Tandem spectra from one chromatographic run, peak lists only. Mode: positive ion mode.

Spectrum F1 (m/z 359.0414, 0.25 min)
top (70-100%): 359.0412
high (30-70%): 269.0472
mid (10-30%): 301.0330
low (0-10%): 126.9764 131.9989 160.0354 164.9332 176.0459 182.0418 186.9813 196.1025 199.9901 204.0237 204.8027 243.0436 255.0304 264.0016 283.0253 287.0607 305.0724 315.0502 341.0348

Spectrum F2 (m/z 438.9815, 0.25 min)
top (70-100%): 403.0054
mid (10-30%): 80.9465 198.8597 381.0232
low (0-10%): 82.9448 138.9011 140.8996 164.9334 196.8626 207.0147 208.8895 222.8850 224.8867 235.0646 256.8165 258.8163 293.0924 304.8347 397.0035 402.9541 404.0076

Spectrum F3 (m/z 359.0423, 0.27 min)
top (70-100%): 359.0424
mid (10-30%): 269.0471
low (0-10%): 104.9898 146.0256 182.8926 199.9938 204.0212 226.0038 228.0241 232.8852 233.0505 239.0316 240.0335 255.0302 257.0465 258.9732 270.0481 271.0619 287.0547 297.0512 299.9170 300.9321 301.0367 306.8834 315.0519 341.0348

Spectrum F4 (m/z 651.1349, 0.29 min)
top (70-100%): 315.0779
high (30-70%): 359.0403
mid (10-30%): 316.0832 651.1323
low (0-10%): 360.0510

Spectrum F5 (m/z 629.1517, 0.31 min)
top (70-100%): 337.0597
mid (10-30%): 315.0804 338.0635 629.1546

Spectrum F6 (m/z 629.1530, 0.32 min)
top (70-100%): 337.0598
mid (10-30%): 315.0774 338.0619 629.1504

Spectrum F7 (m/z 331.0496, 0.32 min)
top (70-100%): 331.0514
mid (10-30%): 225.0513 243.0653 287.0560 305.0618
low (0-10%): 95.0478 125.1074 128.0046 144.0339 170.0120 176.9166 181.0273 181.0639 192.8304 195.0456 199.1006 203.0476 211.0676 216.0139 217.0842 224.8764 226.0552 244.0632 244.9996 251.0290 257.0226 261.0794 266.0828 269.0575 270.1464 271.0567 303.0300 306.0576 313.1312 315.0602 329.0991

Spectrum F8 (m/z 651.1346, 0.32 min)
top (70-100%): 315.0778
high (30-70%): 359.0428
mid (10-30%): 316.0805 651.1367
low (0-10%): 360.0473

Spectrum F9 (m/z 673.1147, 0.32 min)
top (70-100%): 337.0585 673.1169
high (30-70%): 315.0780 381.0236
mid (10-30%): 338.0627
low (0-10%): 199.9815 203.0561 221.0500 247.0722 269.0370 316.0738 323.0103 331.0542 353.0310 359.0499 360.0421 372.7539 378.9963 382.0284 418.9746 454.9564 455.9484 494.9569 555.0096 555.0433 654.1262

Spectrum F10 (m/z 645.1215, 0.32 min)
top (70-100%): 353.0299
mid (10-30%): 354.0316
low (0-10%): 269.0457 315.0788 355.0376 359.0401 371.0426

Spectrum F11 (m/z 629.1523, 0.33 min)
top (70-100%): 337.0606
mid (10-30%): 315.0800 338.0625 629.1509

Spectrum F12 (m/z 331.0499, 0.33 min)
top (70-100%): 331.0513
mid (10-30%): 243.0632 269.0483 287.0507 305.0685
low (0-10%): 82.9425 124.0078 125.1051 134.0260 136.0398 196.0250 198.0099 199.0680 207.0043 207.0391 219.0625 225.0556 259.0598 261.0739 288.0532 288.1358 306.0653

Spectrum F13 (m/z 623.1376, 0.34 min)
top (70-100%): 331.0447
high (30-70%): 623.1368
mid (10-30%): 331.9525 332.0467 349.0551 477.9890 540.0074
low (0-10%): 167.9994 227.9216 247.9886 254.9227 267.9399 269.9387 287.0535 315.0784 337.0566 413.9753 455.9896 456.9902 476.0033 541.0151 619.9028

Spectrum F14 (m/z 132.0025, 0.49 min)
top (70-100%): 86.0963
low (0-10%): 87.1027 116.0692

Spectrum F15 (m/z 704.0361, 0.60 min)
top (70-100%): 644.0135
mid (10-30%): 645.0260
low (0-10%): 96.9205 334.6784 403.0078 406.1579 491.8844 511.8932 554.9041 615.8312 622.0301 646.0172

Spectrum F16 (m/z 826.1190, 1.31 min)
top (70-100%): 622.0297
high (30-70%): 188.0722 205.0939
mid (10-30%): 203.0525 621.7874 623.0524 625.0317 644.0192 666.9669
low (0-10%): 166.0154 205.0674 249.0556 296.8632 393.9675 474.9013 477.9779 540.0244 581.0170 621.9796 624.0099 625.0662 665.0952 680.7949 690.9379 701.8563 708.9709 767.0652

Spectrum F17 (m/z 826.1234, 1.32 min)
top (70-100%): 622.0266
high (30-70%): 205.0969
mid (10-30%): 188.0685
low (0-10%): 80.9494 207.0740 249.0524 356.8482 458.0513 459.9159 493.0841 537.1459 587.8237 589.0989 617.1281 621.5157 621.8147 623.0248 636.0446 639.1442 656.3728 676.8280 728.8726 756.9214 757.7993 785.9890 811.9051

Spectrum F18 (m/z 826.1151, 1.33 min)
top (70-100%): 622.0254
high (30-70%): 188.0694
mid (10-30%): 205.0125 206.1105 741.1734 791.4866
low (0-10%): 170.0551 203.0475 249.0612 372.9781 413.9666 485.0582 570.7368 622.0908 623.0244 643.9995 645.0273 646.3231 656.8372 668.7529 703.3444 712.9000 723.9649 781.0928 786.0097 788.8713 823.9681

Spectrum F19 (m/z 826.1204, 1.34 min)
top (70-100%): 622.0284
mid (10-30%): 205.0914 623.0397
low (0-10%): 138.0535 188.0666 206.0957 249.0624 249.1042 250.0541 400.0829 473.0204 519.0004 575.1709 586.1000 600.8541 619.9105 638.0369 644.0034 651.0214 721.5223 745.9513 746.3954 822.6547

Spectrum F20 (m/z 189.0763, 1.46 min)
top (70-100%): 146.0586
mid (10-30%): 118.0622 142.0606 144.0812
low (0-10%): 111.9779 143.0700 170.0614

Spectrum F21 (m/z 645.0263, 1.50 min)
top (70-100%): 392.0314 645.0202
high (30-70%): 485.3608
mid (10-30%): 197.0135 332.9514 371.7507 432.8383 480.9261 524.8969 546.9916 572.3532 572.8517 582.9057

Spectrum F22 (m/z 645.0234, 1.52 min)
top (70-100%): 645.0197
high (30-70%): 488.8297
mid (10-30%): 134.9967 440.7652 464.7996 546.7067 548.9054 557.8342 624.0034 642.9927

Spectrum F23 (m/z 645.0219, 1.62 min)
top (70-100%): 438.9092 565.4268 570.4214
high (30-70%): 414.8535 553.9646 611.3795 630.6367

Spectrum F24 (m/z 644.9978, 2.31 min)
top (70-100%): 527.0353
high (30-70%): 175.0319 326.0056 334.8849 338.9187 344.8247 426.9468 466.8408 506.8841 534.9470 540.8763 563.9222 630.8171

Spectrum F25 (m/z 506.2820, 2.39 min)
top (70-100%): 506.2826
mid (10-30%): 129.0994 159.0885 459.2397 460.2464 501.5351
low (0-10%): 147.0761 160.0847 175.1193 190.1306 238.0787 276.9114 324.1964 358.1993 378.2170 391.0342 416.9745 422.2578 449.9057 450.2502 462.2758 464.2804 467.0836 472.7674 481.2382 482.5753 489.3320 490.2783 497.5202 502.0284 502.2522

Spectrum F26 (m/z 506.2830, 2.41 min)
top (70-100%): 506.2813
mid (10-30%): 86.0987 110.0722 129.1035 131.0819 147.0745 159.0909 175.1199 195.0871 216.1281 255.0073 263.1299 308.2266 314.2070 324.1297 392.8557 406.8983 449.9155 459.2482 481.7630 488.2617 488.3174
low (0-10%): 181.0566 211.1176 228.0965 294.1600 313.2004 323.6830 339.2365 391.2183 406.9518 458.7424 481.2472 484.3284 489.2874 502.5233

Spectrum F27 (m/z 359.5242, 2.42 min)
top (70-100%): 120.0786
high (30-70%): 121.0856 210.1165 329.6686 353.8567
mid (10-30%): 115.0818 157.1079 165.1064 175.0310 175.0876 175.1196 184.1019 190.0998 195.1083 195.8976 234.9491 235.1253 237.1298 254.1602 255.1716 263.1400 293.1644 305.1505 314.1839 321.1687 322.1842 323.1934 327.1716 330.6651 332.1666 347.8459 347.8736

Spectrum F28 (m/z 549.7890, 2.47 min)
top (70-100%): 549.7870
mid (10-30%): 159.0872 293.0250 296.1521 357.1385
low (0-10%): 130.0617 138.0626 217.0943 224.1099 237.1622 251.1308 276.9805 278.1532 288.2019 295.0142 297.1580 325.1478 369.1396 398.2109 432.9633 434.1256 439.7018 443.9651 453.2143 456.1714 466.0435 470.0708 473.2404 480.9070 481.9198 488.3194 489.9629 540.7050 540.7822 541.2923 541.7808

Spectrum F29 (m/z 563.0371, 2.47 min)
top (70-100%): 293.0101
mid (10-30%): 294.0099 311.0266 517.7849
low (0-10%): 295.0077 295.7662 313.9672 353.1994 362.9157 384.9510 418.9518 420.9266 428.9543 450.8225 512.9097 516.9296 519.9803 528.9611 548.7514

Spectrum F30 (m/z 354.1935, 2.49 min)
top (70-100%): 120.0795 175.1191
high (30-70%): 127.0828 162.1153 210.1238 245.1289 293.0002 322.1941 348.1822
mid (10-30%): 149.0780 185.0966 190.0953 211.1532 254.1543 263.0676 263.1648 285.1615 298.6746 308.9828 317.1729 318.9568 323.1841 326.1346 327.1761 329.0533

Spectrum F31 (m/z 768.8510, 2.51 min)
top (70-100%): 768.8534
mid (10-30%): 120.0766 143.9657 152.0691 194.8794 274.0957 331.1235 401.0197 403.1642 421.1679 424.1378 431.1607 434.2080 445.2474 453.1700 460.1801 466.8817 496.8543 508.8376 592.8791 602.6927 644.0003 645.3322 667.3113 699.2661 710.8433 755.2833 758.4142 759.1136 759.8362 765.3679
low (0-10%): 224.9746 380.9836 557.2318 562.2106 727.2812

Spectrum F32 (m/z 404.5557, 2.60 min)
top (70-100%): 251.1510 288.2016
high (30-70%): 86.0966 166.0585 175.1177 289.2081 327.1605 401.2847
mid (10-30%): 76.9599 110.0750 130.0627 131.0823 159.0911 170.0582 174.1359 184.0426 190.1263 201.1468 219.1241 222.1055 236.1603 281.1435 288.1320 324.1512 340.1583 349.1788 360.8495 361.1848 362.6660 384.8456 392.8780 393.2326 402.2885

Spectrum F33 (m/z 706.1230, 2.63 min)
top (70-100%): 644.0114
mid (10-30%): 173.1251 645.0155
low (0-10%): 228.1130 292.1086 408.7842 428.2564 491.2701 495.8504 504.9777 514.2638 584.7061 610.6805 611.2347 646.0178 646.8403 685.8850 686.1490 695.3730 703.9078

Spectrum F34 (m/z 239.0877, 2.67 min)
top (70-100%): 239.0898
mid (10-30%): 147.0094
low (0-10%): 144.9935 214.9690

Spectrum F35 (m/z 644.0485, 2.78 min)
top (70-100%): 149.0183 225.1299 312.8611 328.7223 422.9438 464.9292 480.6719
high (30-70%): 241.1978 253.0085 325.1239 326.8201 340.7929 361.2551 466.8787 480.7888 488.8192 511.8029 539.7609 542.9059 618.6564

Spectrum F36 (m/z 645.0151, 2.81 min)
top (70-100%): 277.1523 409.0377 421.0459 444.0577 468.1152 468.8020 475.0464 506.9473 624.8769
high (30-70%): 243.1466 271.1036 299.2712 404.8593 426.7736 427.8579 440.8990 482.8708 505.9128 533.1245 579.1524 595.7886 604.8560 609.2696 643.2925

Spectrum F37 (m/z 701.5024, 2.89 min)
top (70-100%): 644.0143
mid (10-30%): 645.0093
low (0-10%): 128.9533 274.0252 300.9048 309.1140 330.9364 393.0329 400.9412 408.7127 410.7859 421.0733 424.8848 446.8811 484.9353 506.9651 510.0099 518.7819 528.8703 554.9390 580.8826 583.7195 600.9462 603.0873 617.1856 638.0835 640.0956 644.2035 644.9677 648.8163 671.3292

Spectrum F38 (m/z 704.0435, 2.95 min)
top (70-100%): 644.0132
mid (10-30%): 645.0220 686.7650
low (0-10%): 159.9649 297.0009 309.1146 426.8740 432.1735 449.1568 482.9131 486.8892 508.2025 591.2446 610.8474 611.7914 617.8730 638.9197 643.9088 646.8768

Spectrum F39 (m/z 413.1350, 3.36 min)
top (70-100%): 142.9364
mid (10-30%): 143.0861 144.9369 159.1100 219.9677 286.8867 295.1105 311.2691
low (0-10%): 160.9501 215.1650 254.1529 278.8944 313.1265 314.1996 346.9264 411.2218

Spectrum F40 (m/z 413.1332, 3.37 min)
top (70-100%): 142.9382
mid (10-30%): 411.1966 413.1319
low (0-10%): 143.0562 145.1054 160.9469 225.0738 231.0128 274.2046 289.0183 293.0518 305.2466 324.1970 345.8632 347.0754 353.0193 406.6997 411.2913

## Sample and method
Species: Homo sapiens
Acquired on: maXis
Title: DrugMetabolism
